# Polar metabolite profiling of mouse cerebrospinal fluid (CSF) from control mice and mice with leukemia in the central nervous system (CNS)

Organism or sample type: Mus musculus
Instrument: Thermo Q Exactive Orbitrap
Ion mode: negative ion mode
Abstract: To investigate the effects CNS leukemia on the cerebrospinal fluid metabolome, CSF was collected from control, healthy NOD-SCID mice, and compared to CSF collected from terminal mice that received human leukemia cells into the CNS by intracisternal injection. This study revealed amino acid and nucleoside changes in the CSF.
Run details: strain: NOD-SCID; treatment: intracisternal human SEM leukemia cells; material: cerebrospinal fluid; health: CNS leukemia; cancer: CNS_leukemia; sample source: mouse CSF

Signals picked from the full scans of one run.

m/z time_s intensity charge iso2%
329.073 541 2.6e6 - -
355.034 541 2.6e6 1 -
155.035 541 1.2e6 - -
369.014 541 1.2e6 - -
368.089 541 1.1e6 - -
215.020 541 1.1e6 - -
169.062 541 1.0e6 - -
82.954 541 7.9e5 - -
396.025 541 7.8e5 - -
395.084 541 7.4e5 - -
100.012 541 7.0e5 - -
361.078 541 6.9e5 - -
236.078 541 6.9e5 - -
229.959 541 6.9e5 - -
301.078 541 6.0e5 - -
295.067 541 6.0e5 - -
381.014 541 5.8e5 - -
343.033 541 5.6e5 - -
344.008 541 5.4e5 - -
315.094 541 5.3e5 - -
84.770 541 5.0e5 - -
284.041 541 5.0e5 - -
275.093 541 4.6e5 - -
410.084 541 4.3e5 - -
343.042 542 3.1e6 1 -
84.009 542 2.5e6 - -
339.053 542 1.9e6 - -
339.096 542 1.8e6 - -
135.037 542 1.7e6 - -
339.058 542 1.3e6 - -
407.084 542 1.1e6 - -
339.102 542 9.8e5 - -
332.092 542 8.5e5 - -
273.073 542 8.4e5 - -
397.080 542 7.8e5 - -
451.022 542 7.4e5 - -
535.097 542 6.9e5 - -
139.051 542 6.5e5 - -
245.078 542 6.4e5 - -
351.056 542 6.3e5 - -
356.009 542 5.7e5 - -
339.242 542 5.6e5 - -
403.110 542 4.8e5 - -
522.977 542 4.6e5 - -
496.099 542 4.3e5 - -
271.057 542 4.3e5 - -
426.938 543 2.2e6 - -
364.991 543 1.5e6 - -
362.994 543 1.1e6 - -
257.982 543 1.1e6 - -
308.981 543 9.1e5 - -
339.092 543 7.6e5 - -
259.985 543 7.0e5 - -
276.988 543 6.2e5 - -
338.904 543 4.8e5 - -
353.071 544 2.9e6 1 -
222.999 544 2.5e6 - -
367.069 544 1.8e6 - -
164.985 544 1.3e6 - -
187.023 544 1.2e6 - -
275.013 544 9.6e5 - -
222.062 544 7.1e5 - -
276.073 544 6.8e5 - -
371.030 544 6.8e5 - -
315.036 544 4.9e5 - -
453.088 544 4.3e5 - -
309.916 545 1.1e6 - -
179.056 545 5.2e6 - -
310.067 545 4.3e6 - -
291.072 545 2.9e6 1 -
351.094 545 2.7e6 - -
411.096 545 2.4e6 - -
193.035 545 2.0e6 - -
294.055 545 1.6e6 1 -
151.051 545 1.6e6 - -
249.025 545 1.3e6 - -
347.063 545 1.1e6 - -
377.073 545 1.0e6 - -
192.052 545 9.2e5 - -
497.096 545 9.0e5 - -
352.069 545 8.1e5 - -
198.986 545 7.7e5 - -
466.089 545 7.5e5 - -
322.087 545 7.0e5 - -
483.116 545 6.1e5 - -
152.989 545 6.1e5 - -
319.079 545 6.0e5 - -
349.041 545 6.0e5 - -
468.089 545 5.6e5 - -
469.101 545 5.4e5 - -
298.057 545 4.7e5 - -
247.035 545 4.7e5 - -
417.068 545 4.5e5 - -
248.078 545 4.5e5 - -
438.094 547 2.5e6 - -
142.015 547 2.6e6 - -
161.046 547 2.5e6 - -
428.030 547 1.3e6 - -
165.051 547 9.3e5 - -
221.030 547 9.0e5 - -
280.068 547 7.9e5 - -
127.040 547 7.7e5 - -
197.996 547 7.5e5 - -
457.084 547 7.0e5 - -
355.059 547 6.7e5 - -
149.046 547 6.4e5 - -
380.065 547 6.1e5 - -
246.062 547 6.0e5 - -
95.014 547 5.9e5 - -
406.100 547 5.8e5 - -
334.059 547 5.8e5 - -
107.024 547 5.3e5 - -
481.101 547 4.8e5 - -
455.050 547 4.8e5 - -
202.036 547 4.7e5 - -
381.104 547 4.5e5 - -
467.086 548 2.4e6 - -
269.014 548 8.1e5 - -
435.079 549 4.8e6 - -
153.031 549 2.6e6 - -
381.085 549 1.7e6 - -
377.054 549 1.7e6 - -
158.046 549 1.3e6 - -
352.094 549 1.3e6 - -
293.069 549 1.0e6 - -
351.074 549 8.7e5 - -
391.053 549 8.2e5 - -
376.061 549 8.0e5 - -
451.090 549 7.7e5 - -
260.041 549 7.5e5 - -
453.070 549 7.2e5 - -
263.022 549 6.9e5 - -
365.073 549 6.8e5 - -
325.059 549 6.3e5 - -
369.047 549 6.2e5 - -
465.106 549 4.8e5 - -
433.099 549 4.7e5 - -
350.053 549 4.5e5 - -
321.083 550 5.0e6 - -
418.068 550 1.6e6 - -
385.042 550 1.4e6 - -
159.030 550 4.9e6 - -
453.106 550 1.1e6 - -
155.018 550 8.8e5 - -
322.047 550 7.0e5 - -
166.051 550 6.7e5 - -
171.041 550 6.3e5 - -
281.031 550 5.9e5 - -
392.065 550 5.2e5 - -
383.064 550 5.1e5 - -
189.041 550 5.1e5 - -
433.080 550 4.4e5 - -
263.041 551 2.4e6 - -
375.058 552 4.8e6 - -
143.035 552 3.4e6 - -
379.070 552 2.6e6 - -
135.035 552 2.6e6 - -
437.075 552 2.0e6 1 -
393.068 552 1.8e6 - -
266.088 552 1.3e6 - -
436.081 552 1.3e6 - -
197.996 552 9.0e5 - -
118.999 552 8.7e5 - -
282.062 552 8.6e5 - -
280.057 552 6.5e5 - -
464.073 552 6.3e5 - -
523.112 552 5.5e5 - -
395.047 552 5.2e5 - -
437.058 552 5.1e5 - -
388.058 552 5.0e5 - -
519.080 552 4.7e5 - -
549.091 552 4.5e5 - -
378.074 553 5.0e5 - -
249.043 553 4.4e5 - -
396.971 553 1.5e6 - -
421.080 553 7.1e5 - -
188.020 553 5.3e5 - -
323.079 553 5.1e5 - -
125.036 553 5.1e5 - -
116.007 553 4.8e5 - -
465.070 555 2.0e6 1 -
378.037 555 7.3e5 - -
409.063 555 4.5e5 - -
383.048 555 4.0e6 1 -
379.033 555 2.8e6 - -
445.044 555 2.0e6 1 -
357.047 555 1.9e6 1 -
140.035 555 1.7e6 - -
135.025 555 1.6e6 - -
417.049 555 1.5e6 - -
350.082 555 1.4e6 - -
389.054 555 1.4e6 - -
163.061 555 1.1e6 - -
407.064 555 1.1e6 - -
131.035 555 1.0e6 - -
197.977 555 9.1e5 - -
181.062 555 8.1e5 - -
206.031 555 7.1e5 - -
130.051 555 6.7e5 - -
444.047 555 5.8e5 - -
433.044 555 5.3e5 - -
146.059 555 5.2e5 - -
200.986 555 5.0e5 - -
299.041 555 4.5e5 - -
467.104 555 4.4e5 - -
259.985 557 5.4e6 - -
155.001 557 5.2e6 - -
364.992 557 4.5e6 1 -
264.073 557 4.3e6 1 -
350.976 557 3.9e6 - -
152.989 557 3.6e6 - -
127.051 557 3.5e6 - -
276.988 557 3.2e6 - -
586.994 557 3.0e6 - -
426.938 557 2.9e6 - -
321.985 557 2.3e6 - -
362.042 557 2.0e6 - -
277.038 557 2.0e6 - -
305.033 557 1.8e6 - -
110.991 557 1.6e6 - -
260.993 557 1.6e6 - -
362.993 557 1.3e6 - -
275.014 557 1.3e6 - -
165.019 557 1.2e6 - -
328.068 557 1.1e6 - -
87.045 557 9.7e5 - -
352.972 557 4.9e5 - -
293.033 557 4.8e5 - -
109.041 558 2.7e6 - -
130.999 558 2.0e6 - -
303.036 558 1.5e6 - -
395.064 558 1.3e6 - -
353.993 558 1.2e6 - -
392.037 558 1.2e6 - -
136.994 558 1.1e6 - -
113.036 558 8.4e5 - -
168.030 558 8.1e5 - -
342.062 558 6.3e5 - -
191.028 558 6.1e5 - -
304.037 558 6.0e5 - -
425.004 558 5.7e5 - -
111.020 558 5.0e5 - -
465.089 558 4.3e5 - -
142.051 560 1.4e6 - -
120.038 560 8.7e5 - -
163.051 560 6.7e5 - -
339.037 560 6.6e5 - -
184.062 560 5.8e5 - -
107.024 560 5.3e5 - -
279.072 560 5.0e5 - -
417.060 560 4.8e5 - -
369.057 561 1.4e6 - -
126.003 561 1.2e6 - -
393.080 561 9.7e5 - -
348.063 561 9.0e5 - -
115.040 561 7.9e5 - -
147.056 561 7.7e5 - -
191.013 561 6.4e5 - -
172.062 561 5.6e5 - -
118.023 561 5.3e5 - -
164.036 561 5.0e5 - -
429.049 561 5.0e5 - -
202.036 561 4.7e5 - -
273.073 561 4.3e5 - -
125.024 563 2.7e6 - -
347.043 563 2.0e6 - -
297.026 563 1.3e6 - -
160.062 563 1.3e6 - -
341.073 563 1.2e6 - -
112.040 563 8.4e5 - -
191.011 563 7.8e5 - -
397.964 563 7.1e5 - -
276.987 563 6.7e5 - -
346.047 563 6.3e5 - -
131.046 563 6.3e5 - -
318.052 563 5.6e5 - -
258.986 563 5.0e5 - -
154.993 563 4.3e5 - -
247.094 563 4.3e5 - -
300.040 564 8.6e5 - -
349.060 564 3.3e6 1 98
319.048 564 2.5e6 1 -
374.042 564 2.4e6 - -
175.016 564 2.3e6 - -
80.965 564 1.9e6 - -
423.079 564 1.4e6 - -
421.063 564 1.3e6 1 -
112.052 564 1.3e6 - -
154.051 564 8.6e5 - -
345.028 564 8.2e5 - -
449.075 564 7.5e5 - -
202.072 564 6.0e5 - -
116.007 564 5.8e5 - -
411.079 564 5.8e5 - -
391.069 564 5.8e5 - -
300.073 564 5.7e5 - -
174.017 564 5.7e5 - -
411.105 564 5.0e5 - -
94.030 564 4.6e5 - -
339.058 566 4.4e6 1 -
355.053 566 1.9e6 - -
278.999 566 7.7e5 - -
316.036 566 7.3e5 - -
377.054 566 4.7e5 - -
135.056 566 4.6e6 - -
317.033 566 2.9e6 - -
135.025 566 1.3e6 - -
359.043 566 1.3e6 - -
201.021 566 9.4e5 - -
387.038 566 8.0e5 - -
570.998 566 7.7e5 - -
174.963 566 7.0e5 - -
166.070 566 6.1e5 - -
348.094 566 5.2e5 - -
187.025 568 3.0e6 - -
175.017 568 2.8e6 - -
186.004 568 1.2e6 - -
82.030 568 1.1e6 - -
349.043 568 9.8e5 - -
212.057 568 7.3e5 - -
263.089 568 7.0e5 - -
211.002 568 6.8e5 - -
100.988 568 6.4e5 - -
125.002 568 6.0e5 - -
373.042 568 5.4e5 - -
185.046 568 5.2e5 - -
218.067 568 5.2e5 - -
394.063 568 4.8e5 - -
186.041 568 4.7e5 - -
323.062 569 5.4e6 - -
200.057 569 2.7e6 - -
507.081 569 5.3e5 - -
314.052 569 4.8e5 - -
289.038 569 4.4e5 - -
203.056 569 4.3e5 - -
257.982 571 2.4e6 - -
226.036 571 1.2e6 - -
259.985 571 9.6e5 - -
276.044 571 4.6e5 - -
123.056 572 4.4e6 - -
385.063 572 3.7e6 1 -
104.035 572 3.4e6 - -
406.009 572 2.9e6 - -
329.052 572 1.9e6 - -
152.035 572 1.0e6 - -
228.052 572 9.4e5 - -
393.049 572 9.0e5 - -
135.026 572 8.3e5 - -
183.078 572 5.2e5 - -
153.990 572 5.1e5 - -
345.058 574 3.2e6 - -
169.014 574 2.5e6 - -
225.099 574 2.0e6 - -
327.047 574 1.8e6 - -
122.025 574 1.0e6 - -
391.089 574 9.6e5 - -
453.101 574 8.7e5 - -
183.030 574 8.6e5 - -
255.062 574 7.8e5 - -
275.022 574 7.4e5 - -
324.066 574 7.1e5 - -
139.051 574 7.0e5 - -
271.987 574 7.0e5 - -
166.054 574 6.6e5 - -
189.004 574 6.5e5 - -
123.009 574 5.3e5 - -
337.078 574 5.1e5 - -
382.025 574 4.7e5 - -
343.031 574 4.4e5 - -
229.047 574 4.4e5 - -
250.057 574 4.3e5 - -
194.046 574 4.3e5 - -
563.987 576 1.4e6 - -
153.019 576 1.1e6 - -
188.057 576 7.0e5 - -
189.041 576 5.6e5 - -
132.030 576 4.7e5 - -
382.068 576 4.4e5 - -
125.995 576 4.4e5 - -
227.068 577 4.9e5 - -
291.072 577 4.6e6 1 7
243.015 577 1.9e6 - -
171.030 577 1.6e6 - -
255.015 577 9.5e5 - -
128.007 577 5.5e5 - -
375.999 577 5.1e5 - -
483.080 577 4.6e5 - -
155.046 577 4.6e5 - -
96.977 577 4.5e5 - -
348.058 577 4.3e5 - -
248.049 578 1.9e6 1 -
383.064 578 1.4e6 - -
292.040 578 9.4e5 - -
350.042 578 9.2e5 - -
460.961 578 5.4e5 - -
324.094 578 4.3e5 - -
177.041 579 2.3e6 - -
153.067 579 2.2e6 - -
321.028 579 9.7e5 - -
185.987 579 8.0e5 - -
